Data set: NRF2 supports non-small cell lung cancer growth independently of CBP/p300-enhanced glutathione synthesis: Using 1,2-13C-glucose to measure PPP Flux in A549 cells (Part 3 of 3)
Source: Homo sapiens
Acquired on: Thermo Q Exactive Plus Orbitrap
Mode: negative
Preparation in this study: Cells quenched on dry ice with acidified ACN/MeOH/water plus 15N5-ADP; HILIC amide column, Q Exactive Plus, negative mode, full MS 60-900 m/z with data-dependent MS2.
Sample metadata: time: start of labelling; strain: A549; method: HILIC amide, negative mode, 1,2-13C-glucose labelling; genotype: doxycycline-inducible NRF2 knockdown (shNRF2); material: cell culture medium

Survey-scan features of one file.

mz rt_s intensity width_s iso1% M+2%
134.893 48 9.4e5 2 - -
249.097 48 3.7e5 2 - -
169.876 48 2.5e5 6 - -
125.042 48 1.6e5 11 - -
298.060 48 8.3e4 32 - -
273.127 49 5.3e5 3 30 -
105.959 49 5.6e5 2 - -
473.282 49 2.1e5 3 39 -
122.024 49 2.8e5 3 - -
192.911 49 1.7e5 31 - -
105.988 49 8.4e4 8 - -
321.210 49 2.5e5 4 23 -
175.000 49 7.1e4 26 - -
98.948 50 2.0e5 3 - -
421.226 50 7.1e4 4 - -
140.985 50 3.6e5 6 - -
135.894 50 2.1e5 12 - -
309.174 50 2.0e5 3 - -
350.125 50 1.4e5 3 - -
99.924 50 1.1e5 3 - -
355.020 50 7.6e4 4 - -
572.432 50 6.8e4 2 - -
339.200 50 9.2e5 3 23 -
439.113 50 1.3e5 3 - -
337.205 50 7.9e4 3 - -
236.953 51 4.9e5 31 - -
116.933 51 1.4e5 2 - -
279.164 51 1.3e5 3 - -
259.955 51 1.0e5 3 - -
398.124 51 9.9e4 2 - -
504.044 51 8.6e4 2 - -
132.899 51 9.7e4 9 - -
294.982 51 8.2e4 6 - -
259.001 51 7.2e4 4 - -
604.851 51 6.8e4 5 - -
319.231 52 1.3e5 4 - -
653.301 52 1.2e5 4 46 -
291.007 52 1.1e5 2 - -
276.033 52 9.3e4 1 - -
137.891 52 9.1e4 4 - -
353.200 52 9.0e4 3 - -
194.988 52 8.5e4 3 - -
393.172 52 7.2e4 3 - -
136.890 52 5.5e5 11 - -
249.099 52 4.8e5 4 - -
226.994 52 9.1e4 4 - -
137.985 52 7.7e4 22 - -
331.033 52 7.7e4 4 - -
249.014 52 7.1e4 5 - -
187.006 52 5.1e5 3 9 -
305.215 52 1.9e5 3 - -
96.959 52 1.0e5 5 - -
294.063 52 8.2e4 2 - -
169.876 52 2.1e5 2 - -
279.127 52 1.2e5 3 - -
299.149 52 1.1e5 3 - -
305.023 52 1.1e5 5 - -
183.004 52 9.5e4 2 - -
341.160 52 7.6e4 4 - -
101.932 53 9.2e4 2 - -
162.981 53 7.7e4 4 - -
337.029 53 7.5e4 3 - -
305.009 53 7.1e4 3 - -
158.974 53 4.8e5 2 - -
137.966 53 1.5e5 5 - -
601.533 53 1.3e5 6 50 -
172.990 53 1.3e5 3 - -
291.200 53 1.0e5 4 - -
118.932 53 9.8e4 10 - -
281.983 53 9.0e4 4 - -
100.932 53 4.7e5 5 - -
321.174 53 2.9e5 3 - -
273.017 53 1.1e5 4 - -
146.986 53 8.5e4 3 - -
91.021 53 7.0e5 1 - -
250.144 53 3.1e5 3 24 -
377.282 53 8.2e4 3 - -
281.143 54 8.9e4 3 - -
471.943 54 2.5e5 5 - -
413.853 54 1.2e5 2 - -
346.177 54 1.0e5 3 - -
369.878 54 7.9e4 2 - -
268.094 54 7.6e4 8 - -
529.462 54 8.8e5 3 42 9
564.344 54 8.0e5 3 40 -
248.846 54 5.1e5 5 - -
190.883 54 4.6e5 4 - -
146.907 54 3.0e5 4 - -
678.297 54 2.1e5 3 - -
533.421 54 2.0e5 2 38 -
280.945 54 1.6e5 3 - -
516.405 54 1.2e5 2 - -
545.457 54 1.2e5 2 - -
248.948 54 1.1e5 4 - -
699.131 54 1.1e5 2 - -
415.853 54 9.6e4 4 - -
277.184 54 9.0e4 3 - -
249.002 54 8.5e4 2 - -
595.101 54 8.3e4 2 - -
255.026 54 7.4e4 5 - -
155.873 54 7.3e4 4 - -
519.405 54 3.8e5 3 34 -
376.286 54 2.6e5 3 - -
489.395 54 1.7e5 2 38 -
253.074 54 1.4e5 12 - -
241.010 54 9.3e4 6 - -
381.373 54 8.8e4 3 - -
580.339 54 8.5e4 2 - -
166.039 55 5.4e5 4 - -
681.297 55 5.2e5 3 34 10
149.008 55 3.6e5 4 - -
698.287 55 2.9e5 4 39 -
169.833 55 2.5e5 9 - -
167.836 55 2.5e5 8 - -
349.251 55 2.3e5 3 - -
479.374 55 2.2e5 3 38 -
77.258 55 1.5e5 3 - -
447.134 55 1.3e5 4 - -
605.479 55 1.2e5 3 - -
471.384 55 8.2e4 2 - -
556.950 55 7.8e4 2 - -
479.354 55 7.6e4 2 - -
655.123 55 7.5e4 2 - -
621.474 55 7.3e4 2 - -
192.883 55 3.6e5 4 - -
213.963 55 2.8e5 3 - -
257.939 55 2.7e5 4 - -
200.998 55 1.9e5 3 - -
148.905 55 1.5e5 4 - -
431.139 55 1.1e5 4 - -
128.009 55 1.1e5 3 - -
337.311 55 1.1e5 2 - -
127.050 55 1.1e5 11 - -
199.849 55 1.0e5 2 - -
508.281 55 8.7e4 3 - -
417.337 55 8.0e4 2 - -
266.078 55 7.9e4 4 - -
387.097 55 7.8e4 3 - -
227.059 55 7.0e4 2 - -
225.061 55 7.5e5 4 - -
249.025 55 2.3e5 41 - -
144.991 55 1.6e5 3 - -
171.831 55 1.3e5 8 - -
353.342 55 1.1e5 3 - -
423.312 55 1.1e5 2 - -
197.154 55 9.8e4 9 - -
259.936 55 9.5e4 4 - -
655.422 55 8.9e4 2 - -
445.085 55 8.2e4 2 - -
375.291 55 7.9e4 2 - -
471.173 55 7.4e4 2 - -
359.295 55 4.7e5 3 30 -
527.235 55 3.7e5 3 51 -
154.993 55 2.9e5 54 - -
595.542 55 2.0e5 3 58 -
513.219 55 1.9e5 3 - -
325.311 55 1.8e5 3 - -
467.214 55 1.1e5 3 - -
321.220 55 1.0e5 3 - -
593.122 55 7.6e4 3 - -
481.266 55 7.4e4 1 - -
183.102 55 7.3e4 4 - -
337.275 55 7.1e4 2 - -
311.295 56 1.1e6 3 21 -
388.155 56 8.6e5 3 29 -
248.962 56 8.0e5 26 - -
339.327 56 6.7e5 3 32 -
239.128 56 5.7e5 3 - -
354.855 56 2.2e5 2 - -
367.358 56 1.7e5 4 - -
225.080 56 1.5e5 5 - -
390.813 56 1.4e5 3 - -
363.184 56 1.4e5 5 - -
176.997 56 1.2e5 5 - -
173.117 56 1.2e5 7 - -
209.004 56 9.7e4 7 - -
350.861 56 9.6e4 1 - -
425.306 56 8.8e4 3 - -
348.954 56 8.5e4 2 - -
623.574 56 7.9e4 3 - -
295.085 56 7.1e4 10 - -
219.007 56 6.9e4 6 - -
343.170 56 4.5e5 3 34 -
297.280 56 4.0e5 3 23 -
351.185 56 3.9e5 3 - -
235.064 56 2.8e5 4 - -
352.858 56 2.5e5 2 - -
386.819 56 2.1e5 3 - -
388.816 56 1.9e5 3 - -
223.019 56 1.7e5 4 - -
511.277 56 1.5e5 3 - -
92.024 56 1.3e5 7 - -
521.082 56 1.3e5 3 - -
671.267 56 1.1e5 3 - -
356.852 56 1.1e5 2 - -
248.998 56 1.0e5 5 - -
430.871 56 9.6e4 1 - -
410.246 56 9.4e4 2 - -
562.874 56 9.3e4 6 - -
384.822 56 7.5e4 2 - -
264.160 56 1.7e5 2 - -
92.994 56 1.3e5 3 - -
197.092 56 1.1e5 13 - -
144.922 56 9.3e4 4 - -
233.154 57 7.2e5 3 17 -
68.994 57 7.0e5 3 - -
329.269 57 5.4e5 3 21 -
399.322 57 2.1e5 3 - -
403.288 57 2.0e5 3 - -
343.285 57 1.8e5 4 - -
295.264 57 1.6e5 3 - -
439.265 57 1.6e5 2 - -
92.020 57 1.6e5 2 - -
381.029 57 1.3e5 2 - -
284.284 57 1.1e5 1 - -
240.132 57 1.1e5 1 - -
327.233 57 1.0e5 2 - -
201.112 57 9.2e4 3 - -
305.010 57 8.2e4 10 - -
315.075 57 1.1e6 4 16 -
249.100 57 5.0e5 5 - -
447.064 57 4.4e5 4 34 -
369.301 57 3.0e5 3 - -
381.195 57 2.9e5 3 - -
303.233 57 2.4e5 3 - -
390.240 57 2.1e5 3 - -
567.535 57 2.0e5 3 44 -
327.057 57 1.8e5 10 - -
229.050 57 1.3e5 2 - -
74.989 57 1.1e5 6 - -
489.325 57 9.8e4 2 - -
451.151 57 9.3e4 2 - -
211.097 57 8.9e4 3 - -
358.993 57 7.9e4 2 - -
372.065 57 3.3e5 2 - -
421.299 57 2.8e5 2 - -
70.816 57 2.7e5 3 - -
259.813 57 2.6e5 4 - -
326.270 57 2.5e5 3 - -
359.047 57 1.7e5 3 - -
156.004 57 1.6e5 37 - -
309.280 57 1.6e5 5 - -
197.962 57 1.4e5 2 - -
431.032 57 1.1e5 4 - -
439.247 57 1.1e5 3 - -
221.154 57 1.1e5 4 - -
169.086 57 7.5e4 5 - -
277.166 57 3.0e5 2 - -
389.076 57 2.6e5 3 - -
373.063 57 2.4e5 2 - -
337.187 57 2.1e5 3 - -
93.000 57 2.1e5 5 - -
86.023 57 1.9e5 2 - -
118.932 57 1.2e5 5 - -
82.040 57 1.2e5 5 - -
371.066 58 1.2e6 2 - -
126.904 58 9.8e5 3 - -
365.267 58 8.4e5 3 25 -
658.517 58 6.9e5 3 51 -
417.322 58 4.3e5 3 - -
253.217 58 4.3e5 3 - -
186.113 58 3.9e5 3 - -
539.504 58 3.3e5 2 41 -
261.813 58 2.8e5 3 - -
389.291 58 2.4e5 2 - -
167.019 58 1.9e5 2 - -
300.026 58 1.8e5 3 - -
375.024 58 1.8e5 3 - -
285.010 58 1.3e5 3 - -
178.842 58 1.3e5 6 - -
191.107 58 1.2e5 2 - -
195.138 58 1.2e5 4 - -
588.231 58 1.1e5 3 - -
153.022 58 8.5e4 2 - -
373.045 58 9.3e5 4 26 -
488.237 58 8.9e5 2 28 -
630.485 58 8.5e5 2 41 12
299.026 58 8.5e5 3 - -
248.984 58 7.1e5 20 - -
410.221 58 4.6e5 3 - -
279.233 58 4.3e5 3 - -
171.102 58 3.6e5 5 - -
134.046 58 2.9e5 80 - -
225.149 58 2.5e5 2 - -
323.220 58 2.3e5 3 - -
155.070 58 2.1e5 10 - -
412.218 58 1.8e5 3 - -
211.133 58 1.8e5 2 - -
482.783 58 1.8e5 3 - -
381.241 58 1.7e5 3 - -
207.138 58 1.6e5 3 - -
270.995 58 1.5e5 2 - -
411.234 58 1.4e5 3 - -
449.061 58 1.3e5 3 - -
183.138 58 1.3e5 10 - -
217.042 58 1.3e5 1 - -
523.331 58 1.3e5 1 - -
561.486 58 1.3e5 2 - -
212.129 58 1.2e5 2 - -
433.012 58 1.1e5 2 - -
461.294 58 1.0e5 3 - -
203.110 58 9.8e4 4 - -
538.411 58 8.9e4 2 - -
173.081 58 8.6e4 6 - -
173.956 58 7.6e4 3 - -
337.236 58 8.6e5 3 24 -
237.149 58 6.7e5 2 - -
277.144 58 6.0e5 3 20 -
301.238 58 4.8e5 3 20 -
417.251 58 4.1e5 3 - -
315.254 58 3.1e5 3 - -
63.808 58 3.1e5 3 - -
511.473 58 3.0e5 2 - -
171.065 58 2.2e5 9 - -
495.300 58 2.0e5 2 - -
357.014 58 1.9e5 3 - -
484.782 58 1.8e5 3 - -
109.039 58 1.7e5 7 - -
353.209 58 1.5e5 4 - -
375.258 58 1.4e5 3 - -
413.221 58 1.2e5 4 - -
209.012 58 1.1e5 3 - -
327.254 58 1.0e5 2 - -
295.155 58 9.2e4 2 - -
331.032 58 8.5e4 4 - -
315.058 58 9.8e5 2 23 18
492.181 58 3.6e5 4 27 -
267.233 58 3.3e5 2 - -
193.090 58 3.2e5 3 - -
187.097 58 2.1e5 4 - -
88.969 58 2.1e5 3 - -
299.201 58 1.4e5 2 - -
95.979 58 1.3e5 4 - -
300.043 58 1.2e5 2 - -
299.081 58 1.2e5 2 - -
171.873 58 1.0e5 16 - -
157.005 58 1.0e5 10 - -
94.029 58 9.5e4 1 - -
126.055 58 9.3e4 5 - -
105.045 58 8.0e4 11 - -
235.170 58 6.9e4 3 - -
355.158 59 1.7e5 3 - -
110.035 59 1.6e5 3 - -
128.034 59 1.3e5 7 - -
375.042 59 1.2e5 4 - -
194.996 59 1.1e5 1 - -
299.044 59 9.1e5 3 - -
285.065 59 2.5e5 2 - -
317.212 59 2.0e5 4 - -
61.986 59 2.0e5 3 - -
393.268 59 1.9e5 3 - -
176.842 59 1.3e5 20 - -
378.053 59 1.2e5 3 - -
301.023 59 1.2e5 4 - -
209.118 59 1.2e5 4 - -
301.005 59 1.1e5 4 - -
95.980 59 1.1e5 4 - -
177.091 59 9.6e4 2 - -
158.060 59 5.2e5 3 - -
337.025 59 2.0e5 3 - -
433.317 59 1.7e5 3 - -
305.082 59 1.6e5 3 - -
383.190 59 1.6e5 4 - -
145.049 59 1.6e5 2 - -
391.207 59 8.8e4 1 - -
101.023 59 9.5e5 5 - -
207.011 59 8.9e5 3 15 -
323.189 59 2.2e5 2 - -
99.924 59 1.5e5 10 - -
198.113 59 1.1e5 3 - -
235.134 59 1.1e5 2 - -
169.873 59 9.1e4 7 - -
197.117 59 8.9e4 4 - -
127.039 59 8.3e4 10 - -
179.037 60 8.5e5 105 - -
94.979 60 4.9e5 62 - -
167.877 60 3.3e5 58 - -
390.847 60 2.3e5 16 - -
152.034 60 1.2e5 2 - -
400.020 60 1.0e5 2 - -
137.034 60 9.8e4 4 - -
113.023 60 9.0e4 2 - -
209.934 60 8.3e4 3 - -
328.071 60 7.4e4 1 - -
277.181 60 7.5e5 3 - -
118.926 60 3.1e5 10 - -
390.203 60 2.3e5 2 - -
135.944 60 1.5e5 17 - -
127.075 60 1.3e5 15 - -
72.992 60 9.9e4 1 - -
314.930 60 8.6e4 7 - -
333.220 60 3.2e5 3 - -
448.174 60 2.6e5 3 - -
593.130 60 1.4e5 3 - -
119.975 60 1.2e5 7 - -
421.155 60 1.1e5 2 - -
169.086 60 1.1e5 3 - -
604.851 60 1.0e5 2 - -
231.123 60 8.5e4 2 - -
196.024 60 8.3e4 2 - -
